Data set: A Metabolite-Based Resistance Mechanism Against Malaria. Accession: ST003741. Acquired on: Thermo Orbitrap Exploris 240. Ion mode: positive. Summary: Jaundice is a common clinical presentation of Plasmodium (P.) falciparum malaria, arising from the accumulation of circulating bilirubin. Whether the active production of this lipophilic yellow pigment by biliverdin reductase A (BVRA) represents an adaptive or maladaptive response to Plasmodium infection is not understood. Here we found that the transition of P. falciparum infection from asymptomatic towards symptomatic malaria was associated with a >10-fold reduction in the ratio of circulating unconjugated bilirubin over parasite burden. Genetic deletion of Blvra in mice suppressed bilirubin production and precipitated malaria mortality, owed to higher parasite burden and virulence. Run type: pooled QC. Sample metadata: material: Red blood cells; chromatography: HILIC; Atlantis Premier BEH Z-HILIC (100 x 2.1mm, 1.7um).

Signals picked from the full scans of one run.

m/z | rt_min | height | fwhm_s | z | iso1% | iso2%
377.134 | 1.92 | 5.2e4 | 13 | - | - | -
266.113 | 1.92 | 4.1e4 | 21 | - | - | -
162.057 | 1.95 | 5.4e4 | 6 | - | - | -
791.242 | 1.97 | 8.7e4 | 8 | 1 | 45 | -
795.249 | 1.97 | 4.9e4 | 7 | 1 | 37 | -
159.047 | 1.98 | 7.7e4 | 10 | - | - | -
230.095 | 1.98 | 7.6e4 | 6 | - | - | -
319.136 | 1.98 | 4.4e4 | 9 | - | - | -
281.149 | 1.98 | 4.1e4 | 11 | - | - | -
87.026 | 1.98 | 3.8e4 | 10 | - | - | -
616.163 | 2.00 | 2.8e5 | 7 | - | - | -
194.117 | 2.00 | 2.0e5 | 5 | - | - | -
314.180 | 2.00 | 1.6e5 | 12 | - | - | -
697.210 | 2.00 | 7.1e4 | 42 | - | - | -
258.170 | 2.01 | 4.2e5 | 8 | 1 | 14 | -
342.212 | 2.01 | 4.6e4 | 11 | - | - | -
266.138 | 2.03 | 1.5e5 | 9 | - | - | -
251.077 | 2.03 | 6.4e4 | 7 | - | - | -
649.149 | 2.03 | 4.6e4 | 18 | - | - | -
194.117 | 2.04 | 2.1e5 | 6 | - | - | -
160.108 | 2.07 | 1.0e5 | 6 | - | - | -
116.107 | 2.07 | 5.1e4 | 13 | - | - | -
83.060 | 2.09 | 2.6e5 | 13 | - | - | -
267.145 | 2.09 | 7.2e4 | 11 | - | - | -
97.076 | 2.10 | 2.0e5 | 9 | 1 | 8 | -
353.047 | 2.10 | 1.1e5 | 8 | 1 | 22 | -
397.153 | 2.10 | 5.3e4 | 9 | - | - | -
244.154 | 2.12 | 2.1e5 | 12 | 1 | 15 | -
73.076 | 2.12 | 4.1e4 | 66 | - | - | -
692.184 | 2.14 | 1.2e5 | 6 | 1 | 39 | -
616.209 | 2.14 | 1.2e5 | 23 | - | - | -
246.206 | 2.14 | 4.3e4 | 10 | - | - | -
229.199 | 2.14 | 4.2e4 | 101 | - | - | -
194.117 | 2.15 | 2.1e5 | 17 | - | - | -
130.086 | 2.15 | 1.3e5 | 11 | - | - | -
135.103 | 2.15 | 6.3e4 | 9 | - | - | -
274.139 | 2.17 | 5.1e4 | 11 | - | - | -
184.985 | 2.18 | 3.0e5 | 15 | - | - | -
171.149 | 2.20 | 3.2e5 | 140 | - | - | -
185.983 | 2.20 | 2.9e5 | 33 | - | - | -
100.112 | 2.20 | 1.4e5 | 77 | - | - | -
195.122 | 2.24 | 4.3e5 | 34 | - | - | -
196.077 | 2.24 | 5.3e4 | 15 | - | - | -
184.985 | 2.26 | 2.8e5 | 7 | 1 | 8 | -
120.065 | 2.26 | 1.0e5 | 9 | - | - | -
270.154 | 2.26 | 7.5e4 | 15 | - | - | -
253.128 | 2.26 | 7.4e4 | 14 | - | - | -
246.097 | 2.26 | 6.5e4 | 9 | - | - | -
243.091 | 2.26 | 4.7e4 | 7 | - | - | -
382.271 | 2.26 | 4.5e4 | 19 | - | - | -
152.070 | 2.29 | 2.6e5 | 17 | 1 | 9 | -
275.110 | 2.29 | 9.8e4 | 12 | - | - | -
214.088 | 2.29 | 4.3e4 | 15 | - | - | -
298.186 | 2.31 | 7.2e4 | 19 | - | - | -
242.175 | 2.31 | 4.3e4 | 17 | - | - | -
785.249 | 2.31 | 4.2e4 | 14 | 1 | 53 | -
347.123 | 2.32 | 2.1e5 | 11 | 1 | 17 | -
198.160 | 2.32 | 1.2e5 | 23 | - | - | -
348.107 | 2.32 | 6.0e4 | 10 | 1 | 26 | -
79.023 | 2.32 | 4.6e4 | 18 | - | - | -
281.105 | 2.34 | 1.1e5 | 13 | 1 | 18 | 40
136.062 | 2.35 | 5.1e5 | 12 | 1 | 6 | -
184.985 | 2.37 | 2.8e5 | 6 | - | - | -
139.050 | 2.38 | 1.6e5 | 7 | - | - | -
377.145 | 2.38 | 1.3e5 | 12 | 1 | 20 | -
393.338 | 2.38 | 6.9e4 | 34 | - | - | -
111.091 | 2.40 | 2.5e5 | 14 | 1 | 8 | -
192.159 | 2.44 | 9.3e4 | 15 | - | - | -
190.089 | 2.44 | 6.2e4 | 19 | - | - | -
274.140 | 2.44 | 3.9e4 | 12 | - | - | -
709.513 | 2.46 | 3.6e4 | 40 | - | - | -
99.091 | 2.47 | 6.6e4 | 13 | - | - | -
268.104 | 2.47 | 6.2e4 | 16 | - | - | -
707.490 | 2.47 | 4.7e4 | 29 | 1 | 34 | -
194.117 | 2.49 | 1.8e5 | 15 | - | - | -
83.060 | 2.52 | 2.6e5 | 21 | - | - | -
200.085 | 2.52 | 2.2e5 | 6 | 1 | 9 | -
174.149 | 2.52 | 4.0e4 | 21 | - | - | -
182.103 | 2.54 | 5.1e5 | 5 | 1 | 10 | -
176.005 | 2.54 | 8.6e4 | 3 | - | - | -
208.133 | 2.55 | 1.2e5 | 16 | - | - | -
181.009 | 2.55 | 7.2e4 | 6 | - | - | -
162.129 | 2.55 | 6.5e4 | 6 | - | - | -
196.983 | 2.55 | 5.8e4 | 6 | - | - | -
83.060 | 2.57 | 2.9e5 | 7 | - | - | -
365.978 | 2.57 | 7.0e4 | 17 | - | - | -
364.980 | 2.57 | 4.7e4 | 7 | - | - | -
172.133 | 2.60 | 2.6e5 | 14 | - | - | -
176.999 | 2.60 | 2.5e5 | 16 | - | - | -
258.953 | 2.60 | 1.2e5 | 15 | - | - | -
246.206 | 2.60 | 5.6e4 | 15 | - | - | -
466.301 | 2.60 | 5.5e4 | 18 | - | - | -
295.165 | 2.61 | 6.8e4 | 9 | 1 | 24 | -
274.926 | 2.61 | 6.2e4 | 14 | - | - | -
377.004 | 2.61 | 4.3e4 | 14 | - | - | -
238.971 | 2.61 | 4.2e4 | 17 | - | - | -
176.005 | 2.63 | 1.9e5 | 15 | - | - | -
376.006 | 2.64 | 8.3e4 | 12 | - | - | -
160.025 | 2.64 | 6.5e4 | 16 | - | - | -
261.130 | 2.64 | 5.9e4 | 7 | - | - | -
296.063 | 2.64 | 5.5e4 | 14 | - | - | -
210.135 | 2.64 | 4.8e4 | 19 | - | - | -
373.009 | 2.64 | 4.0e4 | 10 | - | - | -
466.039 | 2.64 | 4.0e4 | 9 | - | - | -
664.455 | 2.64 | 3.9e4 | 29 | - | - | -
277.200 | 2.64 | 3.8e4 | 53 | - | - | -
274.081 | 2.66 | 1.1e5 | 11 | - | - | -
265.118 | 2.66 | 1.0e5 | 12 | - | - | -
290.196 | 2.66 | 5.2e4 | 15 | - | - | -
282.279 | 2.66 | 3.9e4 | 69 | - | - | -
195.099 | 2.68 | 1.7e5 | 8 | - | - | -
231.084 | 2.68 | 9.1e4 | 15 | - | - | -
750.218 | 2.68 | 6.0e4 | 14 | - | - | -
233.025 | 2.68 | 5.5e4 | 7 | - | - | -
137.067 | 2.68 | 5.3e4 | 14 | - | - | -
137.025 | 2.68 | 4.7e4 | 7 | - | - | -
229.011 | 2.68 | 3.9e4 | 19 | - | - | -
467.037 | 2.68 | 3.8e4 | 11 | - | - | -
375.009 | 2.69 | 9.6e4 | 13 | - | - | -
280.995 | 2.69 | 5.1e4 | 15 | - | - | -
137.050 | 2.71 | 4.3e5 | 5 | - | - | -
137.042 | 2.71 | 3.3e5 | 7 | - | - | -
251.139 | 2.71 | 2.7e5 | 15 | 1 | 18 | -
209.102 | 2.71 | 2.0e5 | 16 | 1 | 15 | -
307.122 | 2.71 | 1.3e5 | 15 | 1 | 15 | -
254.159 | 2.71 | 9.0e4 | 20 | - | - | -
139.052 | 2.71 | 8.2e4 | 14 | - | - | -
175.998 | 2.71 | 7.7e4 | 13 | - | - | -
118.061 | 2.71 | 7.6e4 | 13 | - | - | -
465.042 | 2.71 | 7.3e4 | 11 | - | - | -
279.997 | 2.71 | 6.9e4 | 16 | - | - | -
247.057 | 2.71 | 4.1e4 | 13 | - | - | -
328.011 | 2.71 | 3.7e4 | 11 | - | - | -
311.040 | 2.72 | 1.2e5 | 15 | - | - | -
137.051 | 2.72 | 1.2e5 | 12 | - | - | -
302.196 | 2.72 | 7.6e4 | 16 | - | - | -
239.968 | 2.72 | 6.8e4 | 15 | - | - | -
226.128 | 2.72 | 5.8e4 | 12 | - | - | -
540.446 | 2.72 | 5.3e4 | 180 | - | - | -
276.101 | 2.74 | 3.1e5 | 15 | - | - | -
94.065 | 2.74 | 2.6e5 | 5 | - | - | -
158.154 | 2.74 | 1.7e5 | 19 | - | - | -
663.452 | 2.74 | 8.1e4 | 33 | - | - | -
681.482 | 2.74 | 7.5e4 | 31 | - | - | -
338.253 | 2.74 | 4.3e4 | 92 | - | - | -
232.135 | 2.77 | 5.3e4 | 10 | - | - | -
76.039 | 2.78 | 3.4e5 | 84 | - | - | -
83.060 | 2.78 | 2.5e5 | 13 | - | - | -
337.132 | 2.78 | 2.2e5 | 15 | 1 | 17 | -
619.163 | 2.78 | 6.5e4 | 32 | 1 | 38 | -
267.172 | 2.78 | 4.1e4 | 40 | - | - | -
94.065 | 2.80 | 3.5e5 | 8 | - | - | -
184.985 | 2.80 | 2.8e5 | 19 | - | - | -
86.096 | 2.80 | 6.6e4 | 46 | - | - | -
277.104 | 2.80 | 6.1e4 | 24 | - | - | -
111.091 | 2.81 | 2.2e5 | 33 | - | - | -
168.065 | 2.81 | 2.1e5 | 52 | - | - | -
124.039 | 2.81 | 1.6e5 | 13 | - | - | -
680.479 | 2.81 | 1.3e5 | 52 | - | - | -
728.189 | 2.81 | 1.1e5 | 18 | 1 | 43 | 14
234.150 | 2.81 | 6.3e4 | 12 | - | - | -
744.163 | 2.81 | 4.3e4 | 12 | 1 | 45 | -
298.274 | 2.83 | 5.3e4 | 63 | - | - | -
68.464 | 2.85 | 3.2e5 | 22 | - | - | -
228.195 | 2.85 | 2.7e5 | 125 | - | - | -
226.100 | 2.85 | 2.0e5 | 16 | 1 | 11 | -
68.576 | 2.85 | 1.1e5 | 16 | - | - | -
166.072 | 2.85 | 7.1e4 | 12 | - | - | -
192.105 | 2.85 | 4.2e4 | 16 | - | - | -
412.209 | 2.85 | 3.7e4 | 24 | - | - | -
185.983 | 2.86 | 3.1e5 | 35 | - | - | -
335.142 | 2.86 | 6.7e4 | 6 | - | - | -
651.144 | 2.88 | 3.2e5 | 16 | 1 | 39 | 31
172.133 | 2.88 | 3.0e5 | 20 | - | - | -
336.163 | 2.88 | 1.4e5 | 6 | - | - | -
335.166 | 2.88 | 7.1e4 | 7 | - | - | -
308.131 | 2.88 | 6.1e4 | 7 | - | - | -
226.180 | 2.88 | 5.4e4 | 63 | - | - | -
674.134 | 2.88 | 4.5e4 | 18 | 1 | 43 | -
669.179 | 2.89 | 6.6e4 | 12 | 1 | 55 | 39
676.207 | 2.89 | 4.5e4 | 10 | 1 | 50 | -
195.122 | 2.91 | 4.7e5 | 74 | - | - | -
292.132 | 2.92 | 4.6e4 | 16 | - | - | -
690.108 | 2.92 | 4.3e4 | 13 | 1 | 50 | 49
262.122 | 2.94 | 5.9e4 | 12 | - | - | -
388.316 | 2.94 | 5.7e4 | 98 | - | - | -
163.123 | 2.97 | 1.5e5 | 15 | 1 | 13 | -
247.133 | 2.97 | 6.0e4 | 11 | - | - | -
214.118 | 2.97 | 5.6e4 | 16 | - | - | -
338.341 | 2.97 | 4.9e4 | 42 | - | - | -
155.106 | 2.97 | 4.2e4 | 113 | - | - | -
130.159 | 2.99 | 2.8e5 | 44 | - | - | -
167.092 | 2.99 | 1.5e5 | 19 | - | - | -
171.138 | 2.99 | 3.9e4 | 63 | - | - | -
200.085 | 3.00 | 3.3e5 | 8 | 1 | 11 | -
83.060 | 3.00 | 2.5e5 | 5 | - | - | -
684.163 | 3.03 | 1.4e5 | 33 | - | - | -
248.141 | 3.05 | 1.4e5 | 6 | - | - | -
700.137 | 3.05 | 6.5e4 | 30 | 1 | 50 | -
247.150 | 3.06 | 1.5e5 | 16 | - | - | -
